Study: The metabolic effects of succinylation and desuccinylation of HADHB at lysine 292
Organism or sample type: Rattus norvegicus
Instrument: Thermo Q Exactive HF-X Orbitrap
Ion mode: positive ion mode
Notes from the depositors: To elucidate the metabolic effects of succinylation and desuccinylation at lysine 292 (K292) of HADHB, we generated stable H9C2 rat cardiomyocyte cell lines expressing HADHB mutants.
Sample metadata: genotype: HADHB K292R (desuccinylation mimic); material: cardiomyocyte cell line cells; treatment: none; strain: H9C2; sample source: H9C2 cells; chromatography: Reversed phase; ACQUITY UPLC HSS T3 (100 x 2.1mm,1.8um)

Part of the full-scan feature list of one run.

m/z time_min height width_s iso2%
100.040 1.69 1.1e6 55 -
123.117 1.69 1.1e6 77 -
186.034 1.70 8.4e6 58 -
90.527 1.70 7.2e6 94 -
144.066 1.70 3.4e6 49 -
126.055 1.70 2.5e6 61 -
113.060 1.70 2.1e6 56 -
272.110 1.70 2.0e6 7 -
280.027 1.70 1.9e6 10 -
256.789 1.70 1.8e6 11 -
330.009 1.70 1.6e6 23 -
193.123 1.70 1.6e6 7 -
165.524 1.70 1.4e6 6 -
184.083 1.70 1.4e6 34 -
549.973 1.70 1.0e6 14 -
120.100 1.70 9.7e5 7 -
93.070 1.72 6.0e6 9 -
84.045 1.72 5.6e6 47 -
121.065 1.72 5.1e6 11 -
102.047 1.72 4.1e6 9 -
121.078 1.72 3.3e6 7 -
134.027 1.72 2.9e6 9 -
190.086 1.72 2.9e6 8 -
196.004 1.72 2.7e6 53 -
77.039 1.72 2.5e6 7 -
165.051 1.72 1.8e6 93 -
226.024 1.72 1.7e6 7 -
157.122 1.72 1.6e6 26 -
79.055 1.72 1.4e6 13 -
226.097 1.72 1.4e6 14 -
415.208 1.72 1.4e6 5 -
98.061 1.72 1.3e6 76 -
142.026 1.72 1.3e6 7 -
119.073 1.73 4.3e6 8 -
167.106 1.73 2.1e6 10 -
331.164 1.73 1.9e6 6 -
207.113 1.73 1.8e6 11 -
302.144 1.73 1.7e6 49 -
153.041 1.73 1.6e6 19 -
104.062 1.73 1.3e6 7 -
